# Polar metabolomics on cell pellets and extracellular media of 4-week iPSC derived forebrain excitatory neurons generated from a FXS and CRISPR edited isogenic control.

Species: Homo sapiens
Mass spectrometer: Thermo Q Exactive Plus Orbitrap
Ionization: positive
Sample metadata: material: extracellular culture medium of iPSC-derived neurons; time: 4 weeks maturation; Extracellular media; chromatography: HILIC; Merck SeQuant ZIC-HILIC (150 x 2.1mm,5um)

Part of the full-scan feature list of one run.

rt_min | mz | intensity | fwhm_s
0.17 | 175.090 | 5.1e4 | 10
0.20 | 177.102 | 3.5e4 | 13
0.22 | 218.103 | 3.5e4 | 15
0.24 | 176.082 | 3.9e4 | 7
0.24 | 267.195 | 3.6e4 | 15
0.27 | 168.946 | 4.4e4 | 20
0.27 | 119.061 | 3.6e4 | 15
0.29 | 208.108 | 3.7e4 | 15
0.29 | 187.098 | 3.7e4 | 19
0.34 | 130.154 | 1.3e5 | 16
0.34 | 182.118 | 4.3e4 | 16
0.34 | 215.139 | 3.6e4 | 16
0.34 | 123.081 | 3.4e4 | 32
0.37 | 251.201 | 3.5e4 | 13
0.37 | 173.082 | 3.4e4 | 10
0.39 | 241.180 | 3.2e4 | 9
0.41 | 130.168 | 5.1e4 | 17
0.41 | 150.055 | 3.4e4 | 19
0.46 | 130.174 | 4.2e4 | 13
0.49 | 130.154 | 1.8e5 | 22
0.49 | 130.155 | 1.7e5 | 19
0.49 | 130.149 | 5.2e4 | 22
0.49 | 149.096 | 4.3e4 | 28
0.49 | 312.362 | 4.0e4 | 15
0.49 | 232.181 | 3.7e4 | 15
0.49 | 108.045 | 3.5e4 | 9
0.51 | 130.163 | 1.4e5 | 20
0.51 | 130.166 | 6.4e4 | 32
0.51 | 130.207 | 3.1e4 | 9
0.53 | 131.165 | 6.1e4 | 33
0.53 | 142.061 | 5.8e4 | 68
0.53 | 164.071 | 4.5e4 | 19
0.53 | 108.069 | 3.9e4 | 19
0.53 | 306.072 | 3.7e4 | 15
0.56 | 157.170 | 1.3e5 | 33
0.56 | 149.107 | 4.3e4 | 15
0.56 | 170.129 | 4.0e4 | 6
0.56 | 175.087 | 3.9e4 | 13
0.56 | 194.154 | 3.8e4 | 25
0.56 | 177.102 | 3.7e4 | 9
0.56 | 114.111 | 3.7e4 | 12
0.58 | 160.901 | 4.5e4 | 25
0.58 | 180.077 | 4.3e4 | 33
0.58 | 196.097 | 4.2e4 | 10
0.58 | 105.074 | 3.8e4 | 15
0.58 | 181.134 | 3.2e4 | 13
0.63 | 182.081 | 4.4e4 | 29
0.63 | 290.269 | 4.0e4 | 15
0.63 | 210.149 | 3.5e4 | 12
0.68 | 280.163 | 5.2e4 | 80
0.68 | 113.083 | 4.7e4 | 26
0.70 | 107.061 | 5.0e5 | 70
0.70 | 85.077 | 3.2e5 | 55
0.70 | 101.071 | 3.1e5 | 61
0.70 | 125.108 | 2.8e5 | 77
0.70 | 98.097 | 1.4e5 | 115
0.70 | 168.946 | 1.2e5 | 9
0.70 | 213.233 | 7.4e4 | 30
0.70 | 337.296 | 6.5e4 | 46
0.70 | 117.091 | 5.9e4 | 17
0.70 | 176.082 | 4.8e4 | 61
0.70 | 190.098 | 4.5e4 | 15
0.70 | 239.128 | 4.5e4 | 96
0.70 | 89.108 | 4.4e4 | 13
0.70 | 225.123 | 4.2e4 | 74
0.70 | 153.114 | 4.0e4 | 17
0.70 | 150.055 | 3.7e4 | 13
0.73 | 111.092 | 6.5e5 | 46
0.73 | 96.056 | 7.0e4 | 68
0.73 | 177.077 | 6.0e4 | 70
0.73 | 183.088 | 5.1e4 | 42
0.73 | 134.097 | 5.0e4 | 9
0.73 | 182.118 | 4.9e4 | 46
0.73 | 209.190 | 4.8e4 | 20
0.73 | 232.170 | 4.4e4 | 36
0.73 | 209.165 | 4.3e4 | 15
0.73 | 174.149 | 4.2e4 | 23
0.73 | 296.052 | 4.1e4 | 10
0.73 | 170.129 | 3.9e4 | 46
0.75 | 239.106 | 7.1e5 | 7
0.75 | 234.918 | 6.8e5 | 4
0.75 | 155.154 | 5.5e5 | 6
0.75 | 393.298 | 5.3e5 | 6
0.75 | 120.102 | 4.3e5 | 7
0.75 | 108.056 | 2.4e5 | 7
0.75 | 416.374 | 2.2e5 | 6
0.75 | 261.110 | 9.7e4 | 10
0.75 | 241.180 | 7.4e4 | 13
0.75 | 220.119 | 6.6e4 | 39
0.75 | 225.196 | 6.5e4 | 25
0.75 | 130.050 | 6.3e4 | 12
0.75 | 846.291 | 6.2e4 | 23
0.75 | 233.078 | 5.9e4 | 23
0.75 | 146.118 | 5.5e4 | 93
0.75 | 204.124 | 5.5e4 | 51
0.75 | 167.090 | 5.2e4 | 15
0.75 | 150.027 | 5.0e4 | 52
0.75 | 81.070 | 4.5e4 | 70
0.75 | 211.144 | 4.5e4 | 28
0.75 | 311.269 | 4.4e4 | 55
0.75 | 124.112 | 4.4e4 | 49
0.75 | 242.284 | 4.2e4 | 44
0.75 | 296.258 | 3.9e4 | 10
0.75 | 256.263 | 3.9e4 | 36
0.75 | 254.175 | 3.8e4 | 16
0.78 | 113.060 | 9.9e4 | 71
0.78 | 150.066 | 8.1e4 | 57
0.78 | 131.061 | 4.9e4 | 15
0.78 | 214.108 | 4.9e4 | 29
0.78 | 212.128 | 4.3e4 | 32
0.78 | 226.122 | 4.2e4 | 13
0.78 | 119.061 | 4.2e4 | 30
0.78 | 177.102 | 4.1e4 | 6
0.78 | 208.108 | 3.9e4 | 12
0.80 | 163.098 | 2.7e5 | 57
0.80 | 151.098 | 2.2e5 | 58
0.80 | 164.082 | 1.2e5 | 81
0.80 | 139.098 | 9.1e4 | 77
0.80 | 181.108 | 8.0e4 | 52
0.80 | 187.098 | 7.2e4 | 32
0.80 | 194.093 | 4.9e4 | 49
0.80 | 74.080 | 4.9e4 | 49
0.80 | 218.103 | 4.8e4 | 61
0.80 | 214.144 | 4.7e4 | 45
0.80 | 144.077 | 4.6e4 | 26
0.80 | 197.103 | 4.4e4 | 26
0.80 | 200.093 | 3.5e4 | 13
0.80 | 203.121 | 3.2e4 | 15
0.80 | 203.093 | 3.0e4 | 17
0.83 | 124.087 | 5.7e5 | 57
0.83 | 122.072 | 5.0e5 | 67
0.83 | 136.087 | 4.0e5 | 61
0.83 | 137.082 | 3.1e5 | 57
0.83 | 154.098 | 2.1e5 | 64
0.83 | 198.149 | 1.5e5 | 49
0.83 | 177.114 | 1.3e5 | 78
0.83 | 173.082 | 5.8e4 | 49
0.83 | 214.099 | 5.3e4 | 92
0.83 | 192.077 | 4.6e4 | 52
0.83 | 111.075 | 4.5e4 | 13
0.83 | 159.077 | 4.2e4 | 35
0.83 | 219.124 | 4.0e4 | 9
0.83 | 123.081 | 3.8e4 | 9
0.83 | 106.066 | 3.8e4 | 41
0.83 | 209.103 | 3.8e4 | 25
0.83 | 191.129 | 3.0e4 | 9
0.85 | 140.082 | 4.3e5 | 92
0.85 | 152.082 | 2.3e5 | 86
0.85 | 148.087 | 1.8e5 | 77
0.85 | 134.071 | 1.7e5 | 74
0.85 | 205.086 | 5.4e4 | 23
0.85 | 78.956 | 3.8e4 | 13
0.85 | 267.195 | 3.6e4 | 29
0.87 | 99.067 | 6.3e4 | 74
0.87 | 156.113 | 4.5e4 | 19
0.90 | 118.069 | 3.6e4 | 16
0.90 | 151.112 | 3.5e4 | 12
0.92 | 196.108 | 5.1e4 | 64
0.92 | 175.090 | 4.4e4 | 19
0.92 | 328.296 | 4.3e4 | 68
0.95 | 130.123 | 2.0e5 | 57
0.95 | 204.102 | 4.8e4 | 33
0.95 | 209.129 | 4.2e4 | 42
0.95 | 150.055 | 3.2e4 | 12
0.97 | 100.051 | 1.4e5 | 99
0.97 | 236.073 | 4.6e4 | 9
0.97 | 194.129 | 4.5e4 | 55
0.97 | 133.064 | 3.5e4 | 25
0.99 | 125.082 | 2.2e5 | 102
0.99 | 174.149 | 4.0e4 | 12
0.99 | 194.104 | 4.0e4 | 7
0.99 | 173.165 | 3.9e4 | 9
0.99 | 187.144 | 3.7e4 | 10
1.02 | 160.902 | 5.0e4 | 39
1.02 | 154.061 | 5.0e4 | 108
1.02 | 296.052 | 4.3e4 | 13
1.02 | 186.149 | 4.2e4 | 13
1.02 | 193.097 | 4.0e4 | 10
1.02 | 226.123 | 3.3e4 | 9
1.04 | 206.154 | 5.2e4 | 52
1.04 | 209.165 | 4.1e4 | 42
1.09 | 133.097 | 4.3e4 | 78
1.09 | 244.933 | 3.5e4 | 20
1.12 | 105.034 | 4.5e4 | 20
1.12 | 225.196 | 3.8e4 | 52
1.14 | 110.072 | 6.7e5 | 71
1.14 | 113.071 | 4.3e5 | 102
1.14 | 149.082 | 2.5e5 | 70
1.14 | 150.103 | 1.9e5 | 52
1.14 | 175.098 | 1.8e5 | 54
1.14 | 179.093 | 1.5e5 | 65
1.14 | 164.093 | 1.2e5 | 62
1.14 | 165.114 | 1.1e5 | 55
1.14 | 180.138 | 4.8e4 | 93
1.14 | 162.066 | 4.6e4 | 30
1.14 | 100.087 | 4.4e4 | 32
1.14 | 125.091 | 4.4e4 | 33
1.14 | 306.072 | 4.0e4 | 36
1.14 | 180.077 | 3.7e4 | 25
1.14 | 139.062 | 3.6e4 | 15
1.14 | 128.090 | 3.4e4 | 38
1.14 | 233.079 | 3.3e4 | 55
1.14 | 108.045 | 3.2e4 | 19
1.14 | 192.113 | 3.2e4 | 12
1.16 | 145.097 | 1.5e5 | 119
1.16 | 149.096 | 4.1e4 | 67
1.16 | 182.081 | 3.7e4 | 20
1.16 | 162.091 | 3.6e4 | 16
1.16 | 107.050 | 3.4e4 | 13
1.16 | 254.175 | 3.0e4 | 16
1.19 | 111.067 | 5.1e4 | 83
1.19 | 135.081 | 5.1e4 | 81
1.19 | 201.160 | 4.7e4 | 51
1.19 | 123.075 | 4.6e4 | 26
1.19 | 241.180 | 3.7e4 | 48
1.19 | 184.097 | 3.7e4 | 22
1.19 | 270.316 | 3.2e4 | 25
1.19 | 708.510 | 3.1e4 | 19
1.19 | 186.149 | 3.0e4 | 31
1.21 | 123.081 | 3.8e4 | 16
1.21 | 235.181 | 2.9e4 | 22
1.24 | 199.217 | 1.9e5 | 29
1.24 | 339.312 | 1.5e5 | 73
1.24 | 182.191 | 1.2e5 | 33
1.24 | 210.197 | 5.5e4 | 77
1.24 | 78.956 | 4.8e4 | 48
1.24 | 144.077 | 4.2e4 | 20
1.24 | 172.112 | 4.2e4 | 57
1.24 | 156.113 | 3.9e4 | 22
1.24 | 159.077 | 3.8e4 | 48
1.24 | 96.064 | 3.7e4 | 7
1.24 | 290.123 | 3.6e4 | 35
1.24 | 314.269 | 2.9e4 | 22
1.24 | 332.185 | 2.9e4 | 12
1.26 | 144.113 | 3.3e4 | 26
1.26 | 438.379 | 3.0e4 | 20
1.28 | 136.048 | 3.9e4 | 39
1.31 | 551.632 | 3.9e4 | 57
1.31 | 212.128 | 2.9e4 | 15
1.33 | 103.132 | 2.9e4 | 20
1.36 | 142.159 | 2.8e4 | 12
1.41 | 252.025 | 4.5e4 | 47
1.41 | 175.090 | 3.3e4 | 23
1.41 | 108.045 | 2.6e4 | 10
1.41 | 114.111 | 2.2e4 | 10
1.43 | 876.799 | 3.0e4 | 12
1.48 | 772.273 | 3.7e4 | 28
1.48 | 846.291 | 3.6e4 | 29
1.48 | 822.752 | 3.2e4 | 28
1.48 | 167.107 | 2.5e4 | 16
1.50 | 254.175 | 3.4e4 | 6
1.50 | 107.086 | 3.2e4 | 20
1.53 | 89.055 | 3.7e4 | 26
1.53 | 125.038 | 2.8e4 | 13
1.55 | 236.073 | 4.1e4 | 51
1.55 | 133.064 | 4.0e4 | 42
1.55 | 113.083 | 2.7e4 | 13
1.55 | 336.311 | 2.5e4 | 13
1.58 | 270.315 | 3.6e4 | 17
1.58 | 244.191 | 2.8e4 | 19
1.58 | 97.992 | 2.8e4 | 13
1.58 | 214.180 | 2.5e4 | 28
1.60 | 89.060 | 3.3e4 | 25
1.60 | 107.071 | 2.9e4 | 10
1.60 | 382.877 | 2.9e4 | 29
1.62 | 215.077 | 5.4e4 | 71
1.62 | 154.990 | 3.3e4 | 25
1.62 | 94.046 | 3.2e4 | 25
1.62 | 88.051 | 2.9e4 | 16
1.65 | 256.059 | 3.6e4 | 35
1.65 | 74.080 | 3.0e4 | 12
1.65 | 186.088 | 3.0e4 | 13
1.65 | 169.072 | 3.0e4 | 10
1.70 | 145.076 | 3.7e4 | 15
1.70 | 178.086 | 3.3e4 | 16
1.70 | 210.149 | 3.1e4 | 16
1.70 | 228.146 | 3.1e4 | 39
1.70 | 183.088 | 3.0e4 | 12
1.70 | 176.082 | 2.5e4 | 15
1.72 | 139.050 | 1.0e5 | 39
1.72 | 185.201 | 1.0e5 | 26
1.72 | 280.121 | 4.1e4 | 26
1.72 | 235.181 | 3.8e4 | 20
1.72 | 274.910 | 3.4e4 | 36
1.72 | 445.165 | 3.4e4 | 13
1.72 | 136.112 | 3.3e4 | 36
1.72 | 198.185 | 2.4e4 | 19
1.75 | 211.181 | 1.9e5 | 55
1.75 | 187.144 | 3.6e4 | 36
1.75 | 117.091 | 3.4e4 | 41
1.75 | 256.263 | 3.3e4 | 29
1.75 | 353.207 | 3.3e4 | 25
1.75 | 150.027 | 3.2e4 | 10
1.75 | 164.071 | 3.0e4 | 9
1.75 | 170.129 | 3.0e4 | 17
1.75 | 265.155 | 2.8e4 | 17
1.75 | 204.124 | 2.7e4 | 7
1.75 | 184.170 | 2.1e4 | 15
1.77 | 322.910 | 3.5e4 | 13
1.77 | 214.217 | 3.4e4 | 31
1.77 | 272.186 | 2.5e4 | 15
1.79 | 296.052 | 5.3e4 | 41
1.79 | 192.138 | 5.0e4 | 70
1.79 | 152.107 | 3.6e4 | 15
1.79 | 234.149 | 3.4e4 | 36
1.79 | 103.132 | 3.2e4 | 13
1.79 | 194.093 | 2.7e4 | 28
1.82 | 261.110 | 3.8e4 | 51
1.82 | 252.159 | 3.3e4 | 45
1.82 | 161.092 | 3.2e4 | 33
1.82 | 214.144 | 3.2e4 | 17
1.82 | 394.352 | 3.1e4 | 15
1.82 | 144.077 | 3.1e4 | 12
1.82 | 188.107 | 2.8e4 | 12
1.82 | 285.181 | 2.7e4 | 7
1.82 | 146.060 | 2.6e4 | 25
1.82 | 134.118 | 2.5e4 | 7
1.84 | 392.287 | 3.4e4 | 22
1.84 | 128.090 | 3.1e4 | 7
1.87 | 290.269 | 2.5e4 | 9
1.89 | 117.147 | 1.4e5 | 22
1.92 | 628.195 | 3.3e5 | 9
1.92 | 776.232 | 2.4e5 | 10
1.92 | 850.251 | 1.7e5 | 9
1.92 | 924.269 | 1.0e5 | 9
1.92 | 311.126 | 5.1e4 | 6
1.94 | 702.214 | 2.7e5 | 10
1.94 | 371.101 | 2.7e5 | 10
1.94 | 554.176 | 2.5e5 | 9
1.94 | 223.064 | 1.9e5 | 7
1.94 | 445.120 | 1.1e5 | 10
1.94 | 190.072 | 7.3e4 | 9
1.94 | 322.194 | 7.1e4 | 6
1.94 | 355.069 | 6.3e4 | 6
1.94 | 101.035 | 5.1e4 | 105
1.94 | 322.078 | 4.6e4 | 7
1.94 | 237.164 | 4.1e4 | 20
1.94 | 311.269 | 3.3e4 | 19
1.94 | 167.107 | 3.0e4 | 6
1.96 | 466.176 | 5.8e5 | 7
1.96 | 449.149 | 3.3e5 | 7
1.96 | 451.164 | 1.7e5 | 9
1.96 | 474.233 | 1.3e5 | 7
1.96 | 297.082 | 1.2e5 | 7
1.96 | 463.131 | 1.2e5 | 9
1.96 | 494.207 | 1.1e5 | 7
1.96 | 480.157 | 6.3e4 | 6
2.01 | 421.317 | 6.0e5 | 7
2.01 | 508.180 | 5.3e5 | 7
2.01 | 113.060 | 4.3e5 | 9
2.01 | 416.228 | 4.2e5 | 6
2.01 | 415.212 | 3.8e5 | 9
2.01 | 91.055 | 3.5e5 | 9
2.01 | 449.349 | 3.5e5 | 7
2.01 | 474.249 | 2.8e5 | 6
2.01 | 318.191 | 2.4e5 | 4
2.01 | 343.199 | 1.8e5 | 6
2.01 | 135.081 | 7.1e4 | 6
2.04 | 118.065 | 7.0e5 | 10
2.04 | 281.102 | 6.4e5 | 7
2.04 | 430.203 | 6.1e5 | 11
2.04 | 691.252 | 5.0e5 | 20
2.04 | 129.055 | 1.6e5 | 7
2.06 | 369.170 | 5.7e5 | 10
2.06 | 147.065 | 3.6e5 | 10
2.08 | 508.100 | 4.6e5 | 11
2.08 | 316.212 | 2.8e5 | 11
2.08 | 401.159 | 2.4e5 | 16
2.11 | 117.785 | 3.6e5 | 11
2.11 | 137.046 | 3.4e5 | 11
2.13 | 104.362 | 5.5e5 | 8
2.13 | 469.809 | 5.4e5 | 8
2.13 | 283.118 | 3.5e5 | 11
2.13 | 149.000 | 2.6e5 | 14
2.15 | 470.469 | 5.0e5 | 13
2.15 | 109.051 | 2.6e5 | 11
2.15 | 236.032 | 2.3e5 | 8
2.18 | 97.026 | 5.6e5 | 10
2.18 | 223.154 | 4.9e5 | 8
2.18 | 403.176 | 4.6e5 | 13
2.18 | 420.202 | 4.0e5 | 14
2.18 | 195.005 | 3.9e5 | 13
2.18 | 681.231 | 2.9e5 | 21
2.18 | 430.302 | 2.4e5 | 6
2.20 | 71.049 | 4.9e5 | 8
2.20 | 283.058 | 3.3e5 | 13
2.20 | 460.311 | 2.7e5 | 7
2.20 | 504.339 | 1.7e5 | 6
2.22 | 456.129 | 4.3e5 | 10
2.22 | 248.128 | 3.9e5 | 10
2.22 | 416.285 | 2.7e5 | 7
2.22 | 692.255 | 1.6e5 | 9
2.25 | 372.259 | 5.8e5 | 9
2.25 | 123.081 | 3.2e5 | 23
2.25 | 279.093 | 1.8e5 | 14
2.25 | 121.101 | 1.7e5 | 10
2.27 | 360.201 | 6.3e5 | 9
2.27 | 214.144 | 6.2e5 | 9
2.27 | 97.065 | 2.3e5 | 11
2.27 | 271.178 | 1.8e5 | 9
